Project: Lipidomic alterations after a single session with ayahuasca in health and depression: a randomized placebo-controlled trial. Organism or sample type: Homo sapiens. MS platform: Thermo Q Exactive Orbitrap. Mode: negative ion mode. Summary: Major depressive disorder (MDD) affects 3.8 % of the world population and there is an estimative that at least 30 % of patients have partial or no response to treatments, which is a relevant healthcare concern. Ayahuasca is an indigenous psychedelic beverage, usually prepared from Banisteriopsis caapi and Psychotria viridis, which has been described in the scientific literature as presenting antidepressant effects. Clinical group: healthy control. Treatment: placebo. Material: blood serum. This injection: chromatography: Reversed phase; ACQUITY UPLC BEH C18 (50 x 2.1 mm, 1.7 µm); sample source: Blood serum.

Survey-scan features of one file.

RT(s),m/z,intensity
204,441.0179,3.8e5
204,394.9813,3.6e5
204,343.0370,3.2e5
204,314.9157,3.1e5
204,517.0037,2.0e5
204,336.9520,1.9e5
204,189.0074,1.7e5
204,451.8753,1.2e5
204,356.9770,1.1e5
204,125.8998,9.9e4
204,501.0262,9.7e4
204,599.0068,9.0e4
204,523.0206,8.2e4
204,425.0402,7.7e4
204,218.9992,4.8e5
204,379.0037,3.0e5
204,344.9989,2.6e5
204,365.0315,2.4e5
204,269.0132,2.2e5
204,390.9138,2.2e5
204,157.0356,1.7e5
204,428.9150,1.5e5
204,568.9480,1.1e5
204,363.0078,7.7e4
205,217.0140,4.8e5
205,176.9809,2.1e5
205,336.8936,1.5e5
205,216.9856,1.4e5
205,146.9719,1.1e5
205,345.0346,9.6e4
205,211.9314,8.9e4
205,189.9795,8.9e4
205,201.1010,7.9e4
205,188.0052,7.3e4
206,256.9459,3.9e5
206,361.0114,2.9e5
206,476.9846,2.8e5
206,217.0866,2.0e5
206,217.0171,1.9e5
206,184.0102,1.1e5
206,274.9621,1.0e5
206,159.0149,1.0e5
206,406.9360,9.8e4
206,171.0663,7.3e4
206,337.9522,7.2e4
207,330.8927,2.9e5
207,221.9994,1.3e5
207,344.0384,1.1e5
207,216.9858,1.1e5
207,183.0047,8.1e4
207,412.9374,7.6e4
207,149.0607,7.6e4
207,216.9943,3.7e5
207,532.9814,2.7e5
207,268.9015,2.6e5
207,538.9983,2.3e5
207,125.9002,1.3e5
207,238.9959,9.9e4
207,547.8628,9.2e4
207,286.9509,7.3e4
208,396.9823,1.4e5
208,188.0105,1.1e5
208,389.1822,7.2e4
208,218.0007,7.1e4
209,314.9804,2.2e5
209,385.9705,1.6e5
209,236.9531,1.5e5
209,316.9124,1.1e5
210,400.9982,2.8e5
210,365.8886,1.6e5
210,217.0907,1.6e5
210,141.0629,1.1e5
210,357.1919,9.0e4
210,418.9677,7.3e4
210,145.0869,8.2e4
210,216.9816,7.5e4
212,123.9020,3.6e5
212,373.8975,3.0e5
212,412.8739,1.4e5
212,406.9361,9.2e4
212,255.1237,8.4e4
212,401.2180,7.4e4
212,431.8353,7.3e4
212,201.0153,1.5e5
212,444.8638,9.9e4
212,431.2286,7.7e4
212,512.8386,7.4e4
212,259.1554,7.3e4
212,205.0270,7.3e4
213,346.8786,4.3e5
213,141.0115,2.6e5
213,188.8976,2.3e5
213,264.9461,2.0e5
213,256.9194,1.6e5
213,299.1499,8.0e4
213,654.8084,7.3e4
215,452.8736,7.6e4
215,165.0408,7.5e4
215,424.8561,1.3e5
215,216.9205,1.1e5
215,351.2208,8.6e4
215,111.0200,8.1e4
216,270.8986,1.3e5
216,271.9256,7.1e4
217,364.9282,1.2e5
218,201.0158,9.2e4
218,227.1290,9.1e4
218,156.9515,7.4e4
218,141.0112,2.5e5
218,146.9599,1.2e5
218,381.0319,9.1e4
218,376.9437,8.5e4
218,136.0166,7.6e4
218,282.2521,7.2e4
219,412.8950,2.3e5
219,218.9633,1.2e5
219,146.9714,1.2e5
219,301.2173,9.0e4
220,305.2488,3.7e5
220,332.8838,9.1e4
220,149.0607,7.8e4
220,241.1808,7.4e4
221,140.9863,1.2e5
221,127.0765,7.7e4
221,217.0200,7.9e4
222,154.0622,8.6e4
223,295.9202,2.2e5
223,190.8945,1.9e5
223,278.0007,3.1e5
223,469.8854,3.0e5
223,490.8733,1.3e5
223,248.0798,9.8e4
224,508.8126,1.2e5
225,229.1443,7.2e4
226,229.0446,8.8e4
226,240.9454,8.4e4
226,173.1043,1.7e5
226,376.8914,9.4e4
227,145.0870,9.4e4
229,113.0609,7.9e4
229,142.9098,7.4e4
229,366.8859,3.3e5
229,216.0045,1.0e5
229,358.9515,8.8e4
230,194.9400,8.4e4
230,418.9130,7.7e4
231,223.7982,1.2e5
231,240.9454,8.1e4
232,111.0200,8.0e4
232,146.9598,1.1e5
233,213.1134,7.2e4
234,287.9115,3.6e5
235,512.8386,1.0e5
235,334.8966,3.0e5
236,413.2221,3.5e5
236,419.2394,9.2e4
236,136.0166,8.9e4
236,352.9487,8.9e4
237,495.2253,9.4e4
237,442.8665,1.6e5
237,429.1982,9.9e4
237,397.2445,8.3e4
237,286.9509,7.6e4
237,227.0925,7.4e4
238,217.0858,9.9e4
238,468.8366,9.7e4
238,293.9454,9.5e4
238,534.8207,7.6e4
239,348.8755,2.1e5
239,355.0107,1.3e5
239,141.0622,1.2e5
240,122.0329,9.7e4
240,173.0453,8.3e4
240,125.9002,1.4e5
240,225.1134,7.3e4
240,216.9858,7.3e4
242,433.9552,1.5e5
243,141.0112,2.7e5
243,146.9598,1.3e5
243,318.0366,1.1e5
246,141.0921,9.3e4
246,125.9000,1.2e5
247,147.0131,7.2e4
248,175.0975,8.1e4
249,301.2174,2.0e5
249,286.9508,7.8e4
249,142.9098,7.3e4
249,361.1869,7.3e4
250,217.0906,9.1e4
251,146.9717,1.3e5
253,146.9707,1.0e5
253,125.8998,9.0e4
253,231.9433,8.0e4
254,214.8328,8.0e4
254,396.1464,7.7e4
254,123.0564,7.4e4
255,457.9979,8.1e4
257,470.2612,7.3e4
258,165.0408,7.2e4
259,216.9889,1.2e5
